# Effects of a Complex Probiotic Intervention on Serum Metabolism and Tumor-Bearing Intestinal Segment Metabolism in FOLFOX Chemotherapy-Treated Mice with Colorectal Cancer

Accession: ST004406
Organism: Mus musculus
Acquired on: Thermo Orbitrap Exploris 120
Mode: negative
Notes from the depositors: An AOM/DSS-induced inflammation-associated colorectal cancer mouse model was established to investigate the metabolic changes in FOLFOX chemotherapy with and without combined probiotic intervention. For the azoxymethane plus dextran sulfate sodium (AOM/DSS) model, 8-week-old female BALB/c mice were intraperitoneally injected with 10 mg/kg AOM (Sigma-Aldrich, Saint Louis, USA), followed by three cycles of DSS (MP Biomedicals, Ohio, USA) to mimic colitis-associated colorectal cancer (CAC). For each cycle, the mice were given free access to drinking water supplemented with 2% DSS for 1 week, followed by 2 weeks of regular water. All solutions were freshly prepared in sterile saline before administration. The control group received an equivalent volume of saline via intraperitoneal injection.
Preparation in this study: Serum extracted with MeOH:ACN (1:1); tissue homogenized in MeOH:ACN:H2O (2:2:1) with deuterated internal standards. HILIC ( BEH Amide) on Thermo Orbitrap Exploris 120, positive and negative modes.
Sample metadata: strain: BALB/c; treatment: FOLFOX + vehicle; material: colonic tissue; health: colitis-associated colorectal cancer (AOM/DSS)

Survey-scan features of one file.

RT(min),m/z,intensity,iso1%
2.10,100.933,1.3e5,-
2.11,265.118,4.1e5,-
2.11,204.012,2.8e5,-
2.11,247.042,2.6e5,-
2.11,257.175,1.5e5,-
2.11,219.014,1.4e5,-
2.12,266.089,3.9e5,-
2.12,339.013,2.4e5,-
2.12,206.974,2.3e5,-
2.12,335.060,1.8e5,-
2.12,121.944,1.3e5,-
2.12,183.002,1.3e5,-
2.13,217.052,4.7e5,-
2.13,119.947,4.1e5,-
2.13,191.082,3.4e5,-
2.14,188.971,2.1e5,-
2.14,273.108,1.3e5,-
2.15,201.124,8.7e5,10
2.15,187.009,2.9e5,23
2.15,259.075,2.2e5,-
2.15,343.128,1.8e5,-
2.17,129.030,9.8e5,-
2.17,231.134,4.9e5,-
2.17,86.024,4.3e5,-
2.17,306.069,4.2e5,-
2.17,202.987,4.0e5,-
2.17,235.108,1.8e5,-
2.17,336.061,1.6e5,-
2.17,340.068,1.3e5,-
2.17,214.007,1.3e5,-
2.18,306.057,1.3e6,11
2.18,251.103,1.1e6,13
2.18,328.039,9.2e5,-
2.18,342.058,3.9e5,-
2.18,510.157,3.8e5,21
2.18,464.177,3.2e5,34
2.18,153.030,3.2e5,-
2.18,344.013,2.9e5,-
2.18,303.093,2.7e5,-
2.18,142.975,2.4e5,-
2.18,322.044,2.3e5,-
2.18,332.109,2.2e5,-
2.18,341.109,2.0e5,-
2.18,336.080,2.0e5,-
2.19,160.040,1.1e6,-
2.19,278.054,1.1e6,7
2.19,548.158,6.6e5,23
2.19,127.001,6.5e5,-
2.19,545.183,5.4e5,23
2.19,521.139,3.7e5,18
2.19,324.080,3.0e5,-
2.19,791.243,2.8e5,-
2.19,573.153,2.6e5,25
2.19,325.064,1.5e5,-
2.19,406.083,1.4e5,-
2.20,204.030,5.7e5,10
2.20,157.025,5.0e5,-
2.20,259.012,2.6e5,-
2.20,422.057,2.4e5,-
2.20,113.035,2.2e5,-
2.20,261.007,2.1e5,-
2.20,393.161,2.0e5,-
2.20,340.054,1.8e5,-
2.20,330.166,1.7e5,-
2.20,110.036,1.4e5,-
2.21,162.939,6.2e5,-
2.21,395.032,3.0e5,-
2.21,273.065,1.4e5,-
2.21,488.090,1.3e5,-
2.22,114.936,1.5e5,-
2.23,229.007,3.0e5,-
2.23,227.103,1.6e5,-
2.24,230.996,2.8e5,-
2.24,394.161,2.6e5,21
2.24,101.981,1.4e5,-
2.27,249.091,2.5e5,-
2.27,159.965,1.6e5,-
2.27,190.071,1.5e5,-
2.27,261.124,1.4e5,-
2.28,447.190,1.5e5,-
2.28,510.186,1.4e5,-
2.29,143.991,4.5e5,-
2.29,222.951,2.8e5,-
2.30,314.064,1.6e6,12
2.30,278.087,1.6e6,10
2.30,260.077,4.4e5,-
2.30,572.298,2.0e5,-
2.31,220.082,8.8e5,9
2.31,351.140,7.9e5,13
2.31,215.027,5.9e5,-
2.31,568.266,5.6e5,32
2.31,212.053,3.5e5,-
2.31,261.007,2.5e5,-
2.31,288.039,2.1e5,-
2.31,319.114,2.0e5,-
2.31,228.027,1.8e5,-
2.31,231.002,1.7e5,-
2.31,100.040,1.7e5,-
2.31,258.029,1.3e5,-
2.32,119.035,1.1e6,5
2.32,544.266,5.6e5,26
2.32,231.134,3.8e5,-
2.32,280.103,3.7e5,12
2.32,251.103,3.5e5,-
2.33,225.054,6.0e5,-
2.33,212.023,3.7e5,-
2.33,242.051,3.6e5,-
2.35,134.047,5.2e5,-
2.35,236.078,5.0e5,-
2.35,704.265,1.9e5,-
2.35,701.290,1.4e5,-
2.36,222.098,1.5e6,8
2.36,258.074,5.4e5,-
2.36,520.266,2.6e5,-
2.36,299.073,1.4e5,-
2.37,597.302,2.5e5,-
2.37,158.988,1.4e5,-
2.38,251.014,2.6e5,-
2.38,251.078,2.0e5,-
2.39,595.287,4.7e5,-
2.39,229.032,2.4e5,-
2.39,253.092,2.2e5,-
2.40,183.015,1.6e6,6
2.40,546.280,4.2e5,25
2.40,609.276,3.3e5,34
2.40,562.254,2.7e5,-
2.40,625.249,2.4e5,-
2.40,267.993,1.8e5,-
2.40,647.232,1.3e5,-
2.41,522.282,4.8e5,26
2.41,283.028,2.8e5,17
2.41,286.002,1.5e5,-
2.41,236.991,1.5e5,-
2.42,156.990,1.6e6,5
2.42,219.977,5.7e5,-
2.42,203.999,3.3e5,14
2.42,299.005,2.9e5,-
2.42,99.006,1.9e5,-
2.42,174.992,1.3e5,-
2.44,496.267,4.0e5,-
2.44,173.093,1.5e5,-
2.45,300.038,3.3e5,-
2.45,201.087,3.2e5,-
2.45,217.065,1.9e5,-
2.45,316.150,1.4e5,-
2.45,379.146,1.3e5,-
2.46,262.048,1.1e6,14
2.46,306.082,1.0e6,20
2.46,597.303,1.0e6,-
2.46,201.124,9.8e5,-
2.46,351.131,8.8e5,-
2.46,322.060,8.6e5,-
2.46,249.048,8.5e5,10
2.46,75.008,5.0e5,-
2.46,411.139,4.8e5,-
2.46,281.113,3.6e5,-
2.46,349.099,3.3e5,-
2.46,240.098,3.2e5,-
2.46,204.063,3.1e5,-
2.46,265.022,2.9e5,-
2.46,404.061,2.8e5,-
2.46,309.057,2.7e5,-
2.46,395.032,2.4e5,-
2.46,388.085,2.4e5,-
2.46,325.034,2.2e5,-
2.46,328.077,2.0e5,-
2.46,303.093,2.0e5,-
2.46,449.108,1.8e5,-
2.46,150.015,1.6e5,-
2.46,493.143,1.5e5,-
2.46,312.031,1.4e5,-
2.47,469.144,7.7e5,-
2.47,367.106,7.0e5,-
2.47,447.162,5.8e5,-
2.47,485.117,4.9e5,-
2.47,146.045,3.3e5,-
2.47,427.118,3.2e5,-
2.47,446.089,2.7e5,-
2.47,486.219,2.3e5,-
2.47,240.046,1.8e5,-
2.47,165.068,1.4e5,-
2.47,468.012,1.3e5,-
2.47,260.059,1.3e5,-
2.48,364.086,1.6e6,13
2.48,571.287,1.4e6,-
2.48,367.060,1.2e6,-
2.48,565.174,1.1e6,-
2.48,601.151,1.0e6,24
2.48,380.060,9.3e5,-
2.48,383.034,7.7e5,11
2.48,587.156,4.6e5,-
2.48,318.060,3.3e5,-
2.48,462.063,3.0e5,-
2.48,340.043,2.2e5,-
2.48,465.037,2.0e5,-
2.48,449.064,2.0e5,-
2.48,545.129,1.6e5,-
2.48,245.038,1.4e5,-
2.49,436.086,5.6e5,-
2.49,116.035,2.9e5,-
